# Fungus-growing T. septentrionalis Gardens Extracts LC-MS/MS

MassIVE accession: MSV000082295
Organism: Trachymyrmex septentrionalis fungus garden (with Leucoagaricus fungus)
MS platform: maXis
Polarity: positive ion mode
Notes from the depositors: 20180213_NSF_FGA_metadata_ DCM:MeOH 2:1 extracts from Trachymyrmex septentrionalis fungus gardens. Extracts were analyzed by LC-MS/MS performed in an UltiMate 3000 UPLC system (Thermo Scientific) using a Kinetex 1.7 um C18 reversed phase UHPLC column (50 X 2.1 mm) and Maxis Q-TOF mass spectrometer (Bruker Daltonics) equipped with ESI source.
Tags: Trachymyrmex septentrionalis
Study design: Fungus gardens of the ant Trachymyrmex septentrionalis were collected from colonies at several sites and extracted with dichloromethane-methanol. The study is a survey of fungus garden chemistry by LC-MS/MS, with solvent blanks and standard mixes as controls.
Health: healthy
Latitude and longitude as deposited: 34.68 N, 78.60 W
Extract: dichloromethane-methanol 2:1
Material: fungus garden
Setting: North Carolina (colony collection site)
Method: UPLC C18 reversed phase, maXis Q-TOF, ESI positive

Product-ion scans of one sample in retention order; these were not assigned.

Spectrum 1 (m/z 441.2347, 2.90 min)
peak_mz | I
----- | -----
141.0767 | 671
163.0874 | 798
169.0616 | 1122
181.0500 | 1307
182.1018 | 718
185.0911 | 776
186.1125 | 1065
195.0711 | 856
217.1228 | 764
222.1314 | 995
229.1550 | 10000
230.1586 | 1771
237.1354 | 868
244.1202 | 903
250.1415 | 961
267.1241 | 764
289.0144 | 729
292.1349 | 695
302.9752 | 753
346.1750 | 1030
438.2387 | 4167
439.2280 | 1573

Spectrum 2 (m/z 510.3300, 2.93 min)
peak_mz | I
----- | -----
123.9580 | 1996
143.0811 | 2035
156.0780 | 1421
157.0995 | 1613
171.1523 | 1459
173.0963 | 2803
177.0364 | 1421
197.1284 | 1804
199.1457 | 1497
203.8029 | 1573
213.1239 | 10000
215.1385 | 1670
226.1231 | 1689
253.0023 | 1536
291.1461 | 1536
297.1637 | 3032
314.1701 | 1536
320.1421 | 1670
340.0895 | 1766
386.9967 | 1459
409.1940 | 1842
502.6943 | 1766

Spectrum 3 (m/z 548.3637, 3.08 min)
peak_mz | I
----- | -----
115.9640 | 1254
116.0932 | 1608
133.0850 | 10000
133.1077 | 1489
133.1258 | 1357
134.1023 | 1475
156.1106 | 1770
175.0976 | 2212
177.1142 | 5928
221.1376 | 1239
271.1075 | 1387
273.1215 | 1622
309.1925 | 1681
318.1491 | 1431
319.0755 | 1343
319.1039 | 2006
494.0050 | 2286
503.3110 | 3362
504.3079 | 3259
513.2080 | 1312
533.2375 | 1564
548.3699 | 5605

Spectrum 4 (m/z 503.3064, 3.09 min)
peak_mz | I
----- | -----
120.0788 | 1721
129.1015 | 1263
131.0714 | 2069
133.0868 | 10000
157.0583 | 1520
177.0576 | 1556
177.1182 | 1666
186.9291 | 1575
188.0958 | 1483
207.1087 | 1575
213.1215 | 1447
235.1329 | 1190
247.0888 | 1154
250.0033 | 1666
257.1169 | 2051
277.0992 | 1154
301.0904 | 1794
326.9470 | 1813
327.2014 | 1282
421.0184 | 1245
485.1800 | 1538
491.6827 | 1501

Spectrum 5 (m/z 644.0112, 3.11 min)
peak_mz | I
----- | -----
127.0824 | 1489
201.1244 | 1270
206.9698 | 1337
209.1701 | 1252
269.9356 | 1285
283.1562 | 1776
284.1156 | 1506
323.6729 | 1506
328.9007 | 1354
354.9825 | 1371
373.1275 | 1404
375.0831 | 1489
379.1677 | 1692
417.9716 | 1388
478.2544 | 1625
491.2264 | 1421
562.0151 | 1539
582.0118 | 1354
601.9719 | 1963
602.0191 | 10000
637.9581 | 1506
644.0070 | 3418

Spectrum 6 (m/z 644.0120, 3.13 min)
peak_mz | I
----- | -----
178.0775 | 1870
201.1183 | 1809
203.1068 | 1666
226.9731 | 1626
238.1513 | 1483
249.9102 | 1870
269.9435 | 1788
272.9377 | 1727
281.1297 | 1951
335.9509 | 1525
400.2169 | 1870
416.2124 | 1647
434.1296 | 1605
455.9797 | 4045
484.0639 | 2032
539.9852 | 3088
574.0292 | 1647
581.1520 | 1647
602.0185 | 9087
603.0141 | 2216
610.2236 | 1830
644.0120 | 10000

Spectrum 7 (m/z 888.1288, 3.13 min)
peak_mz | I
----- | -----
188.1295 | 1832
265.0560 | 2067
267.1132 | 7837
267.1546 | 1404
344.0761 | 1482
397.0967 | 2008
435.9850 | 1774
450.5403 | 1208
502.8012 | 1443
513.5295 | 1287
539.9996 | 1521
555.1993 | 1676
561.9869 | 1541
565.1252 | 1423
583.0878 | 1715
644.0014 | 10000
645.0380 | 1462
648.3721 | 1228
657.3516 | 1208
691.7936 | 1365
814.3024 | 1306
868.2120 | 1189

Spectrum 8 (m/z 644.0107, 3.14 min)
peak_mz | I
----- | -----
118.0504 | 1146
153.1357 | 1299
255.0160 | 1064
333.0004 | 889
333.1026 | 1193
338.2125 | 1299
374.0883 | 959
393.9680 | 1064
397.2092 | 924
461.1757 | 1064
474.2610 | 924
486.8904 | 1263
491.1675 | 1205
517.9348 | 959
519.0267 | 901
540.0083 | 1871
541.1561 | 959
602.0266 | 10000
603.0052 | 1088
604.0337 | 1310
637.9725 | 983
644.0153 | 4280

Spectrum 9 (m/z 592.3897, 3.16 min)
peak_mz | I
----- | -----
127.1344 | 1346
133.0872 | 10000
134.0925 | 1046
161.1228 | 1058
169.1326 | 1130
177.1155 | 4268
178.1183 | 901
185.0943 | 865
224.0963 | 1178
230.1167 | 805
294.1472 | 1082
309.1923 | 853
327.1759 | 1106
331.9670 | 1538
333.0226 | 1034
353.2432 | 1154
427.9997 | 1166
460.2367 | 1034
547.3383 | 4819
548.3367 | 1202
589.2737 | 1046
592.3925 | 4568

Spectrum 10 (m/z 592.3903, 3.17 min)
peak_mz | I
----- | -----
117.0943 | 1371
120.0857 | 2124
131.0699 | 1121
133.0891 | 10000
147.0059 | 1522
175.0964 | 1254
175.1123 | 1154
177.1146 | 2710
178.1203 | 1689
179.1230 | 1187
213.1254 | 1639
221.1455 | 1121
259.0779 | 1221
264.1364 | 1121
270.1433 | 1740
294.1430 | 1204
440.2606 | 1823
465.2655 | 1204
490.9076 | 1137
547.3262 | 4265
548.3355 | 3293
592.3955 | 9146

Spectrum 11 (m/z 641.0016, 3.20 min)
peak_mz | I
----- | -----
175.0344 | 906
213.1261 | 652
214.1262 | 688
252.1460 | 1005
342.2065 | 906
352.9443 | 715
396.8226 | 887
400.2185 | 698
412.9581 | 996
415.2062 | 724
425.2473 | 688
428.2640 | 743
431.1704 | 761
503.5730 | 652
518.0248 | 679
540.0274 | 842
582.0364 | 652
602.0233 | 10000
603.0290 | 1350
605.1734 | 679
638.7024 | 887
641.0042 | 715

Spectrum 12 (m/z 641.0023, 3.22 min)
peak_mz | I
----- | -----
147.0720 | 867
213.1270 | 754
220.9396 | 991
288.9780 | 1047
308.3116 | 991
314.1598 | 878
322.7663 | 991
363.1525 | 934
376.9720 | 811
411.6647 | 946
493.6647 | 754
499.2154 | 789
539.0197 | 833
590.7499 | 934
595.9708 | 1171
600.1819 | 754
602.0190 | 10000
602.1423 | 833
603.0235 | 1644
604.0338 | 1306
617.7945 | 980
641.0035 | 4099

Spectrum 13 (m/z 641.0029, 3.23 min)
peak_mz | I
----- | -----
124.0867 | 1163
175.0355 | 1108
213.0923 | 757
213.1287 | 889
229.0959 | 999
248.1651 | 900
290.9846 | 1185
309.9821 | 801
344.1588 | 988
348.9714 | 1130
355.1523 | 746
364.1653 | 724
388.1838 | 1218
393.9706 | 724
419.0941 | 977
426.8447 | 812
540.0067 | 1163
582.0231 | 812
593.3331 | 801
602.0223 | 10000
603.0285 | 3545
637.4379 | 966

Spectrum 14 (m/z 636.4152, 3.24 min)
peak_mz | I
----- | -----
117.0900 | 1086
131.0703 | 1819
133.0890 | 10000
161.1224 | 1477
175.0935 | 1501
177.0911 | 1440
177.1144 | 8535
217.1187 | 1086
219.1221 | 1440
221.1363 | 1599
222.1046 | 1038
241.1281 | 1013
284.1325 | 1050
309.1912 | 1587
314.1823 | 1880
355.1869 | 989
399.1982 | 1111
487.1344 | 989
589.7694 | 1025
591.3591 | 3564
592.3271 | 1147
636.4167 | 8594

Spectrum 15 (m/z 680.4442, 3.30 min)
peak_mz | I
----- | -----
120.0787 | 1560
133.0864 | 10000
136.0784 | 1477
173.0925 | 1156
175.0970 | 1790
177.1131 | 2477
219.1192 | 1615
221.1378 | 1431
245.1308 | 1532
265.1628 | 3320
270.1475 | 2458
408.1859 | 1092
417.2148 | 1000
428.2013 | 1165
459.2709 | 1963
498.6971 | 991
535.6388 | 972
635.3777 | 3955
636.3595 | 1697
677.3197 | 1835
678.3399 | 981
680.4432 | 8442

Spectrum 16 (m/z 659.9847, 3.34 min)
peak_mz | I
----- | -----
218.1362 | 339
249.0101 | 325
258.9324 | 358
284.1138 | 349
287.0552 | 335
299.1437 | 321
307.1555 | 387
354.9545 | 490
379.2031 | 457
406.2274 | 467
472.2158 | 363
518.0038 | 552
520.0279 | 457
602.0268 | 1461
606.0887 | 429
615.0878 | 406
621.0601 | 339
640.9907 | 415
656.0521 | 354
657.3660 | 10000
658.3742 | 2537
659.9897 | 358

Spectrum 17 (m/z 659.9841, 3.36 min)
peak_mz | I
----- | -----
167.0854 | 973
210.8493 | 1041
212.1432 | 1081
215.1204 | 1797
246.1284 | 1041
268.9113 | 1054
270.0327 | 892
313.1376 | 986
334.0062 | 1014
362.0832 | 1298
393.1467 | 892
447.1042 | 892
456.0015 | 986
462.9796 | 1081
477.4655 | 1271
518.0041 | 1081
564.2244 | 1054
583.2919 | 1027
602.0301 | 1649
622.0136 | 1284
657.3634 | 10000
658.3724 | 4189

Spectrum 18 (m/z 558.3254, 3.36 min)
peak_mz | I
----- | -----
126.0382 | 544
166.0851 | 418
169.1340 | 518
171.1485 | 1002
172.1424 | 484
195.1132 | 591
207.0495 | 498
230.0775 | 458
252.0842 | 471
263.1398 | 10000
264.1457 | 551
265.1445 | 458
276.9093 | 790
338.1758 | 445
354.1582 | 405
360.1935 | 3777
361.1806 | 790
362.1905 | 630
365.1497 | 471
408.9539 | 491
440.2411 | 451
482.2393 | 610

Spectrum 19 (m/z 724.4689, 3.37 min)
peak_mz | I
----- | -----
117.0943 | 900
133.0027 | 789
133.0876 | 10000
175.0949 | 1385
177.0892 | 829
177.1139 | 6489
178.1127 | 768
219.1266 | 1031
221.1402 | 3994
222.1376 | 920
233.0883 | 920
284.8582 | 1052
310.0776 | 880
471.4338 | 1041
485.2934 | 850
557.0253 | 1001
610.1159 | 819
675.9298 | 1092
677.9746 | 1011
679.4142 | 3257
680.4188 | 1183
724.4742 | 4197

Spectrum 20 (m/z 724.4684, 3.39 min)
peak_mz | I
----- | -----
131.0709 | 1505
133.0865 | 10000
134.0912 | 995
161.1153 | 1262
167.0672 | 1371
177.1151 | 5596
179.1327 | 1044
180.1322 | 1213
191.1431 | 1007
221.1388 | 2233
229.1575 | 1129
265.1598 | 1663
312.0453 | 1080
353.2194 | 1068
385.0197 | 1493
457.1111 | 1287
463.2476 | 1044
505.0500 | 1104
650.2771 | 1044
679.4174 | 1262
705.9946 | 1068
724.4749 | 6104

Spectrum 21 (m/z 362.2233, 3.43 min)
peak_mz | I
----- | -----
102.0698 | 4915
111.0729 | 1298
124.0841 | 1298
131.0721 | 1166
133.0866 | 10000
143.0798 | 1444
146.0947 | 967
151.0946 | 834
159.0986 | 1020
164.1050 | 1060
176.1234 | 1311
177.1130 | 1458
239.1536 | 953
243.9928 | 994
246.8896 | 1033
259.0936 | 1113
278.1104 | 953
280.1692 | 887
281.2181 | 1046
296.1506 | 1232
313.1779 | 927
317.9943 | 980

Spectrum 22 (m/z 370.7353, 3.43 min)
peak_mz | I
----- | -----
102.0725 | 3477
131.0738 | 2134
133.0873 | 10000
144.0739 | 2517
177.1150 | 8057
179.1153 | 2039
183.0555 | 2374
239.1428 | 2206
249.9661 | 2255
254.1342 | 2399
255.0974 | 1870
270.9681 | 2062
280.9804 | 1870
289.9818 | 3167
290.9740 | 2446
308.9883 | 2086
309.9853 | 2494
325.0955 | 2494
329.0017 | 2422
329.9162 | 2062
330.1641 | 2542
348.1162 | 1967

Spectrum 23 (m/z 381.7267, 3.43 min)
peak_mz | I
----- | -----
111.0422 | 2211
133.0855 | 9570
174.0732 | 2088
177.1156 | 10000
178.0877 | 2211
178.1253 | 2026
195.1224 | 4402
196.0933 | 2273
199.0921 | 3864
207.0585 | 4278
218.0928 | 4855
221.1428 | 2190
229.0559 | 2708
240.1173 | 3701
251.0814 | 2335
313.2086 | 2109
321.1187 | 2769
337.1764 | 2067
337.6678 | 2190
359.1816 | 3928
365.1431 | 1985
375.2065 | 2460

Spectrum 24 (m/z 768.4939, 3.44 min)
peak_mz | I
----- | -----
131.0648 | 1379
133.0881 | 5347
175.1055 | 1431
177.1106 | 4275
178.1144 | 1466
219.1274 | 1931
221.1394 | 1638
233.0589 | 1759
284.2240 | 1345
356.1283 | 1466
401.0252 | 1517
428.0473 | 1844
448.1882 | 1552
488.3183 | 1466
490.7985 | 1396
539.9947 | 1517
614.9082 | 1672
616.1351 | 2207
622.0461 | 2069
724.4628 | 1483
745.4376 | 1638
768.4909 | 10000

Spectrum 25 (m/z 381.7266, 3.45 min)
peak_mz | I
----- | -----
129.0670 | 7191
133.0796 | 10000
144.0801 | 9248
146.0958 | 7535
150.0580 | 7330
177.1191 | 7330
185.1116 | 7465
207.0524 | 5135
213.0641 | 4383
221.0885 | 6713
233.0670 | 5822
262.1225 | 4313
283.1693 | 5274
289.9981 | 5343
295.1025 | 4861
306.1456 | 4041
323.2295 | 4178
338.3408 | 4930
349.1787 | 4522
354.0656 | 5000
355.9496 | 4313
380.1642 | 5822

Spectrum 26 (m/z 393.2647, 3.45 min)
peak_mz | I
----- | -----
112.1148 | 9463
132.0792 | 6694
133.0896 | 7681
149.0209 | 5000
158.9601 | 8569
177.1114 | 7056
204.1391 | 7412
265.1505 | 5894
270.9836 | 6338
271.1060 | 7231
273.0336 | 5981
277.1747 | 5894
288.9865 | 10000
294.9269 | 5269
306.1406 | 5269
319.1919 | 7144
319.9854 | 8750
345.2539 | 9019
355.1189 | 6431

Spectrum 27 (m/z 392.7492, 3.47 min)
peak_mz | I
----- | -----
113.0595 | 3230
117.0866 | 1935
124.0801 | 2366
131.0702 | 1105
133.0873 | 10000
149.0246 | 3125
175.0973 | 1554
177.1124 | 4888
200.1682 | 1209
211.1170 | 1348
217.1089 | 1088
248.1404 | 1935
261.1100 | 1157
263.0741 | 1848
265.1628 | 1157
267.9784 | 1365
271.0035 | 1554
283.1783 | 1053
297.0403 | 1088
300.9822 | 1537
311.1677 | 2124
347.2136 | 1243

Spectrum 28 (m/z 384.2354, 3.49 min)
peak_mz | I
----- | -----
102.0697 | 1725
111.0738 | 1569
133.0857 | 10000
134.0893 | 1150
135.1372 | 1161
155.0814 | 790
161.1137 | 994
175.1025 | 2311
177.1135 | 2886
195.1121 | 826
197.1246 | 958
204.9019 | 1066
206.8956 | 1198
213.0424 | 1246
216.9404 | 803
221.1474 | 850
257.1538 | 1305
280.1042 | 946
290.9966 | 1365
295.1909 | 826
313.2019 | 814
354.2237 | 934

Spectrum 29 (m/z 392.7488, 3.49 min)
peak_mz | I
----- | -----
102.0704 | 1635
112.1136 | 3894
120.9787 | 1241
124.0797 | 1927
132.0431 | 989
133.0873 | 10000
136.0303 | 979
146.0937 | 1272
164.0996 | 1272
166.0958 | 1019
175.0919 | 717
177.1149 | 4570
221.1357 | 948
221.1756 | 757
226.1256 | 999
234.1099 | 1171
244.7878 | 948
246.1523 | 979
253.9952 | 848
257.0666 | 969
261.1258 | 807
283.1708 | 777

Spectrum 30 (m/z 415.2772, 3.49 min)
peak_mz | I
----- | -----
117.0900 | 3381
121.9831 | 2764
131.0739 | 1912
132.0840 | 2294
133.0862 | 10000
156.1026 | 1970
165.9968 | 2617
167.9977 | 5000
177.1136 | 1882
201.1091 | 2500
221.1053 | 3765
223.1058 | 2118
249.1063 | 3706
250.1043 | 3176
255.9042 | 1941
256.0478 | 1824
257.2008 | 2676
300.1802 | 2206
311.2016 | 2383
314.0669 | 1882
317.9998 | 1912
363.2417 | 1912

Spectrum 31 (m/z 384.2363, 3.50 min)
peak_mz | I
----- | -----
121.0864 | 983
125.0792 | 1584
133.0863 | 2874
148.0630 | 1007
156.1399 | 5957
157.1451 | 1204
175.0939 | 1069
177.1139 | 2544
177.1330 | 1376
178.1231 | 1412
179.0101 | 1425
183.1515 | 10000
199.9799 | 1044
200.1365 | 1781
205.1314 | 8379
249.0236 | 1179
266.1162 | 1118
283.1721 | 1179
292.9922 | 1057
300.0843 | 1057
355.1327 | 934
380.9135 | 1412

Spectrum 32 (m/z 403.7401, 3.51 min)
peak_mz | I
----- | -----
97.0694 | 4923
126.0893 | 3646
133.0840 | 7174
147.1145 | 2523
177.0921 | 2523
177.1129 | 10000
195.1271 | 3008
196.0839 | 2430
197.1282 | 2310
202.9325 | 2401
216.0366 | 2765
221.1095 | 2582
240.1237 | 3343
247.1417 | 3706
257.1021 | 3615
271.1264 | 2795
287.1594 | 2917
296.0037 | 2552
303.1167 | 2340
331.1738 | 3950
340.1656 | 3130
353.0910 | 3161

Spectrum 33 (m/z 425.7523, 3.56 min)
peak_mz | I
----- | -----
112.1121 | 1205
133.0583 | 1495
133.0874 | 10000
173.0747 | 1295
177.1101 | 5493
202.1094 | 1741
221.1430 | 2590
233.0805 | 1942
250.9423 | 1406
255.0897 | 1428
257.1018 | 1964
262.1257 | 2209
271.1303 | 1964
309.1949 | 1964
311.1960 | 1205
328.1719 | 1227
336.8209 | 1808
350.2115 | 1541
376.2048 | 1295
381.0749 | 1205
396.1711 | 1384
403.1978 | 2166

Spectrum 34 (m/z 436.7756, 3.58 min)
peak_mz | I
----- | -----
115.0784 | 670
117.0926 | 522
131.0710 | 670
133.0857 | 10000
134.0882 | 851
145.0958 | 591
155.0752 | 443
163.0344 | 403
177.1135 | 4187
178.1187 | 718
199.1290 | 610
221.1357 | 906
239.1521 | 876
240.0821 | 403
265.1712 | 394
266.1546 | 399
280.2127 | 418
283.1801 | 482
289.1127 | 468
347.1698 | 443
396.1589 | 399
401.9798 | 399

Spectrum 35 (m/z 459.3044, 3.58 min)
peak_mz | I
----- | -----
117.0923 | 2390
131.0717 | 1647
133.0874 | 10000
134.0890 | 2065
177.1126 | 4548
178.0875 | 1787
205.0171 | 1577
213.1800 | 2297
223.0966 | 2251
224.9323 | 2158
233.1028 | 1903
245.1872 | 2135
248.1402 | 1624
257.1299 | 1833
265.1638 | 1833
312.2040 | 2483
320.6541 | 2135
362.2137 | 2065
389.1097 | 1949
414.1928 | 2390
419.1317 | 1810
428.2241 | 2251

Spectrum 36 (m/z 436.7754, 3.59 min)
peak_mz | I
----- | -----
102.0675 | 1571
113.1091 | 1302
124.0825 | 1370
129.1164 | 1410
133.0899 | 10000
135.0947 | 1248
146.0746 | 1343
146.0957 | 1611
151.1469 | 1450
159.0971 | 1464
177.1140 | 4053
178.1138 | 2134
188.0727 | 1074
213.1241 | 1208
217.1042 | 1060
219.1239 | 993
224.1584 | 1006
229.1501 | 1020
287.7474 | 1100
295.1562 | 1208
393.2555 | 993
418.7352 | 1343

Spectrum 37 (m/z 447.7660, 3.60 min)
peak_mz | I
----- | -----
102.0750 | 1151
108.0486 | 1288
133.0877 | 10000
145.0194 | 1212
166.1013 | 1485
177.1183 | 4379
189.0396 | 1242
200.1386 | 1227
211.1507 | 1151
225.0313 | 1454
237.1425 | 1439
239.1464 | 1212
260.1283 | 1273
262.1051 | 1197
283.1842 | 1590
298.9985 | 1197
313.0280 | 1712
347.1710 | 4801
359.2673 | 1333
365.1464 | 2106
382.1151 | 1318
391.2005 | 2954

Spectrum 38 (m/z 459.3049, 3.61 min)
peak_mz | I
----- | -----
131.0745 | 1963
133.0849 | 10000
136.0902 | 2150
175.0979 | 2440
177.1132 | 4915
188.9413 | 1536
220.0821 | 1604
282.9148 | 1177
287.1620 | 1672
301.1842 | 1194
309.1885 | 1109
320.1104 | 1126
329.1865 | 1313
331.1664 | 1741
360.2101 | 1296
366.2659 | 1365
394.2169 | 1143
403.2243 | 1621
413.1508 | 1126
416.2364 | 1092
457.2148 | 1212
459.2992 | 2883

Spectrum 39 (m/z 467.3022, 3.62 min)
peak_mz | I
----- | -----
102.0689 | 1296
117.0933 | 671
122.0174 | 773
124.0845 | 2469
130.1036 | 801
131.0701 | 679
133.0871 | 10000
144.0801 | 780
155.1035 | 916
164.1055 | 834
177.1129 | 7339
218.0955 | 1676
222.1391 | 638
239.1543 | 665
251.0784 | 943
263.0813 | 719
277.1002 | 638
284.1408 | 1119
309.1869 | 916
350.1937 | 719
411.2631 | 692
447.2304 | 1615

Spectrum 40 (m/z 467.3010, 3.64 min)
peak_mz | I
----- | -----
111.0747 | 1624
124.0849 | 3027
125.0895 | 1114
133.0869 | 10000
144.0798 | 1926
176.0588 | 928
176.1009 | 1172
177.1117 | 6924
178.1147 | 1577
188.1014 | 928
199.0933 | 1775
205.0993 | 986
210.1174 | 963
251.9412 | 1368
265.1605 | 1497
271.1325 | 1044
301.0653 | 952
338.1259 | 1230
375.1927 | 1079
397.2013 | 1021
447.2400 | 1160
453.2040 | 1577

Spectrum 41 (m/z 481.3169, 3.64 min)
peak_mz | I
----- | -----
102.0737 | 7583
115.9604 | 5234
133.0843 | 10000
148.0242 | 5571
208.1050 | 6445
257.0137 | 4766
265.1635 | 5571
277.1039 | 5771
290.9839 | 5371
291.2916 | 1946
296.1917 | 6914
306.7322 | 3489
308.1245 | 5166
328.9047 | 2551
390.0047 | 4966
399.7953 | 7114
400.2560 | 4363
403.1805 | 3892
448.2414 | 5771
458.2212 | 9531
465.2115 | 5703

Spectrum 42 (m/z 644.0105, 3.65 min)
peak_mz | I
----- | -----
223.1476 | 1384
239.0975 | 1102
242.0042 | 1210
270.9845 | 1478
288.9394 | 1089
296.1628 | 1478
298.1439 | 1102
326.2562 | 1089
331.2130 | 1223
375.0234 | 1237
427.2285 | 1290
444.0846 | 1344
455.9823 | 1357
478.0083 | 1156
480.0670 | 1156
500.9152 | 1143
580.3641 | 1183
582.3328 | 1693
602.0297 | 5791
603.0278 | 2554
640.9915 | 1183
644.0046 | 10000

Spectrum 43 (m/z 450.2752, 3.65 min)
peak_mz | I
----- | -----
102.0717 | 1888
133.0869 | 10000
144.0798 | 2174
177.1170 | 1492
188.8262 | 1127
207.1823 | 857
208.0836 | 1492
210.8693 | 1809
213.2709 | 905
222.1407 | 1523
228.1100 | 905
238.0860 | 1190
272.1385 | 1650
288.1265 | 1047
293.1949 | 873
313.1685 | 1095
323.2312 | 984
324.2272 | 905
341.2039 | 889
369.2841 | 1317
425.1112 | 968
448.3125 | 1270

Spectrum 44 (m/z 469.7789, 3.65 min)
peak_mz | I
----- | -----
95.0825 | 1310
100.0816 | 1262
102.0674 | 2347
122.0614 | 2492
124.0858 | 1877
131.0697 | 5033
133.0880 | 10000
134.0914 | 2540
135.0881 | 1294
144.0730 | 1813
146.0945 | 1634
155.1016 | 1764
177.1198 | 4289
199.1246 | 2217
210.1153 | 1618
211.0964 | 1278
217.0884 | 1359
221.1379 | 1731
232.1297 | 1230
275.1380 | 1569
302.0520 | 1230
393.2037 | 1214

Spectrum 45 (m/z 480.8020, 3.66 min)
peak_mz | I
----- | -----
102.0674 | 2742
122.0593 | 763
124.0783 | 1080
133.0874 | 10000
134.0894 | 1141
135.1067 | 958
144.0827 | 952
145.0256 | 604
155.1038 | 568
159.0902 | 555
164.1068 | 586
177.1127 | 3389
178.1191 | 830
221.1430 | 1331
228.1126 | 690
239.1497 | 690
243.1157 | 781
304.1554 | 677
327.1996 | 1257
349.8914 | 604
375.1943 | 769
397.2427 | 610

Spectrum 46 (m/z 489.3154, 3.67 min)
peak_mz | I
----- | -----
111.0811 | 681
115.0772 | 930
124.0837 | 576
131.0730 | 999
133.0881 | 10000
144.0787 | 2554
155.0997 | 1421
166.0897 | 1545
177.1143 | 6992
179.1277 | 512
199.1267 | 1148
221.1375 | 1685
232.1326 | 562
239.1532 | 765
262.1250 | 770
284.1463 | 517
309.1996 | 557
347.1173 | 591
353.2197 | 626
371.0153 | 716
469.2528 | 567
481.2607 | 557

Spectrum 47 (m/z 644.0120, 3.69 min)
peak_mz | I
----- | -----
166.0875 | 1146
177.1102 | 2146
258.0694 | 1049
291.1327 | 1049
319.0009 | 1464
394.1991 | 1097
395.1880 | 1085
457.9911 | 1024
539.9458 | 1024
540.0172 | 1659
542.0021 | 1378
582.0641 | 1000
599.9677 | 1049
602.0294 | 10000
604.3273 | 1732
604.7571 | 1281
605.3248 | 2207
617.9407 | 1122
638.0044 | 1012
639.9828 | 1049
641.3712 | 1049
644.0150 | 4915

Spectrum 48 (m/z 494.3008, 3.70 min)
peak_mz | I
----- | -----
102.0675 | 2563
111.0743 | 967
115.0711 | 562
117.0916 | 510
120.0800 | 566
124.0815 | 1755
131.0677 | 1033
133.0861 | 10000
134.0896 | 1171
135.0913 | 731
146.0968 | 585
155.1042 | 538
177.1124 | 4421
230.1133 | 613
238.8650 | 462
281.0815 | 505
331.1309 | 524
360.7831 | 519
373.1313 | 472
471.7386 | 627
479.2503 | 543
491.2614 | 547

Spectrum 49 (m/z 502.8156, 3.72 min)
peak_mz | I
----- | -----
102.0676 | 1680
124.0788 | 1389
133.0868 | 10000
135.0982 | 1232
137.0740 | 1277
144.0797 | 1198
177.1135 | 4099
184.1525 | 963
188.0989 | 1254
196.0733 | 1142
213.1148 | 2083
219.1344 | 1097
221.1356 | 986
246.8665 | 1299
282.1870 | 1030
283.1781 | 1736
296.1510 | 2340
315.2043 | 974
352.1327 | 1142
353.0499 | 1075
372.9853 | 1108
416.2552 | 930

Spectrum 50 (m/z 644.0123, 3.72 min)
peak_mz | I
----- | -----
124.9874 | 995
189.1576 | 995
209.1302 | 1010
210.1143 | 1515
213.1256 | 1790
232.9174 | 1328
256.1602 | 1183
322.2057 | 1572
434.9765 | 1154
437.1778 | 1183
492.2254 | 1010
532.7438 | 1487
538.2617 | 1270
539.9877 | 1010
562.0261 | 1313
563.0095 | 1400
582.0030 | 1111
590.8682 | 1183
602.0267 | 5181
603.0333 | 2698
619.9872 | 1284
644.0115 | 10000

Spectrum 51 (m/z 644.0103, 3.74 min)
peak_mz | I
----- | -----
115.0761 | 1682
131.0537 | 1947
139.0517 | 1644
155.0880 | 1588
258.1252 | 1682
289.9249 | 1475
290.9421 | 1512
307.9474 | 1399
334.2460 | 1417
377.0923 | 1758
437.0611 | 1702
475.2724 | 1399
518.0049 | 1740
530.2391 | 1417
535.3043 | 1399
564.1029 | 1399
602.0253 | 10000
603.0311 | 1740
617.9672 | 1361
639.9698 | 1815
641.0039 | 2212
644.0092 | 8164

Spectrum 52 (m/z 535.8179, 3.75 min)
peak_mz | I
----- | -----
102.0708 | 1142
115.0766 | 571
123.0424 | 526
124.0823 | 859
131.0727 | 1361
133.0864 | 10000
134.0904 | 665
144.0784 | 1231
151.0953 | 923
166.0958 | 1415
168.1075 | 541
177.1128 | 6553
177.1567 | 551
178.1142 | 909
198.0890 | 596
210.1078 | 640
219.1255 | 789
221.1378 | 2075
239.1596 | 1261
265.1602 | 849
283.1850 | 571
375.2005 | 720

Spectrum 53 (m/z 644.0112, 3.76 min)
peak_mz | I
----- | -----
110.0682 | 1766
155.8783 | 1494
177.1089 | 1348
181.1305 | 1658
201.0831 | 1548
209.0763 | 1476
233.0636 | 1439
251.0798 | 2222
281.1817 | 1476
287.9546 | 1876
289.1122 | 2332
307.0893 | 1366
390.1004 | 1876
438.2405 | 1548
447.2571 | 1384
517.9998 | 4353
538.8140 | 2368
602.0258 | 7231
622.0239 | 1421
636.9255 | 1731
639.9694 | 1421
644.0142 | 10000

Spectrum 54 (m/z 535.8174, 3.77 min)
peak_mz | I
----- | -----
102.0687 | 599
103.0710 | 768
113.0663 | 536
115.0687 | 398
117.0952 | 818
124.0794 | 460
131.0671 | 550
133.0857 | 10000
134.0914 | 532
155.1010 | 1890
166.0882 | 938
169.0543 | 389
177.1109 | 5171
178.1115 | 451
220.1115 | 375
221.1411 | 1256
240.1112 | 652
265.1646 | 362
308.1493 | 460
309.1917 | 541
474.1991 | 375
516.3176 | 344

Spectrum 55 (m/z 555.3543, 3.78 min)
peak_mz | I
----- | -----
102.0711 | 457
116.0797 | 412
124.0827 | 614
131.0734 | 359
133.0863 | 10000
144.0761 | 1042
155.0976 | 406
166.0921 | 1234
177.1128 | 4915
178.1171 | 541
188.1068 | 447
199.1280 | 346
221.1393 | 2690
254.1509 | 406
265.1667 | 721
283.1755 | 428
309.1875 | 381
320.1198 | 450
327.1825 | 337
331.1791 | 362
391.2162 | 371
523.2698 | 469

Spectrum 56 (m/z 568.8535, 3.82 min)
peak_mz | I
----- | -----
113.0597 | 634
124.0837 | 1236
125.0847 | 726
131.0746 | 693
133.0874 | 10000
144.0775 | 576
146.0940 | 811
155.0956 | 883
166.0934 | 746
168.0615 | 562
177.1137 | 3518
188.1042 | 706
199.1319 | 771
219.1220 | 876
221.1402 | 1282
303.1414 | 615
349.1857 | 641
419.2222 | 732
448.0392 | 700
468.0846 | 582
479.2377 | 615
535.2969 | 628

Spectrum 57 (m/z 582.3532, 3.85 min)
peak_mz | I
----- | -----
102.0658 | 1254
103.0700 | 548
111.0719 | 714
117.0950 | 349
124.0843 | 908
133.0873 | 10000
134.0900 | 2075
142.0940 | 695
144.0751 | 378
155.1002 | 836
166.0894 | 367
177.1140 | 4890
222.1373 | 407
239.1484 | 447
243.1471 | 461
264.1524 | 357
265.1619 | 587
339.1974 | 353
409.1713 | 360
489.0042 | 360
558.0174 | 977
579.8155 | 692

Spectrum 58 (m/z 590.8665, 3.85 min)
peak_mz | I
----- | -----
113.0592 | 457
124.0810 | 919
131.0735 | 469
133.0869 | 10000
134.0905 | 822
142.0949 | 403
144.0787 | 579
175.0952 | 508
176.0972 | 426
177.1125 | 3069
188.1017 | 454
221.1375 | 1126
222.1447 | 407
265.1661 | 426
283.1791 | 978
356.1333 | 403
375.2187 | 497
388.9126 | 368
396.1217 | 371
415.1219 | 391
458.8852 | 422
567.3087 | 368

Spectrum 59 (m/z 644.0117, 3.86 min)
peak_mz | I
----- | -----
193.0573 | 1433
290.8983 | 1661
321.1216 | 1113
354.9514 | 1844
372.9328 | 1600
381.2092 | 1844
393.9638 | 1906
420.0981 | 1433
456.0252 | 1082
517.9927 | 1356
519.9365 | 1250
527.5435 | 1281
535.5558 | 1753
536.2275 | 1174
539.9894 | 1555
561.0049 | 1219
562.0060 | 1281
573.3560 | 1067
602.0232 | 10000
603.0341 | 1113
635.2662 | 1219
637.9797 | 1372

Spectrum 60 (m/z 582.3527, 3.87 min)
peak_mz | I
----- | -----
102.0680 | 2649
115.0729 | 852
117.0905 | 1074
127.0754 | 1003
133.0872 | 10000
165.1050 | 969
175.0994 | 933
177.1091 | 1633
178.1160 | 945
217.0940 | 945
255.1613 | 1120
301.1703 | 852
305.1639 | 1144
380.6924 | 1190
400.0642 | 1190
401.1245 | 980
423.2311 | 1015
427.1944 | 852
453.1052 | 1050
579.7966 | 1120
579.8439 | 1354
580.3271 | 1190

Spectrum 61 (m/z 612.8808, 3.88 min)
peak_mz | I
----- | -----
102.0715 | 1035
117.0963 | 867
124.0833 | 1063
131.0708 | 1772
133.0864 | 10000
134.0889 | 1035
155.0977 | 856
166.0919 | 537
168.1034 | 593
175.0953 | 962
177.1121 | 7090
221.1420 | 1729
222.1418 | 732
232.1469 | 778
279.0904 | 543
283.1771 | 543
347.1642 | 598
353.2150 | 939
371.2261 | 626
397.2454 | 598
415.0632 | 576
527.4181 | 559

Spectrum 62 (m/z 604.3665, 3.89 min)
peak_mz | I
----- | -----
124.0808 | 1425
133.0850 | 10000
164.1071 | 1271
166.0902 | 1117
175.0994 | 1207
177.1172 | 6265
179.1173 | 886
210.1140 | 1027
212.1033 | 898
240.1154 | 1027
265.1721 | 2029
325.1460 | 898
341.1426 | 1040
354.9818 | 1155
367.0110 | 950
443.1602 | 1027
445.8244 | 1631
502.9331 | 1002
504.9122 | 1245
566.3103 | 975
601.8220 | 1425
601.9982 | 1002

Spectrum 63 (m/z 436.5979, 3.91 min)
peak_mz | I
----- | -----
133.0857 | 10000
146.0974 | 2076
159.0965 | 1311
166.0959 | 1678
177.1150 | 4832
188.1028 | 1488
189.0439 | 1576
204.7746 | 1252
221.1395 | 4712
233.0672 | 1252
240.1147 | 1311
254.1443 | 2651
262.1263 | 1664
265.1551 | 1517
269.1937 | 1768
270.1517 | 1547
277.0968 | 1914
284.1707 | 1826
301.0216 | 1355
304.9183 | 1458
306.1465 | 1635
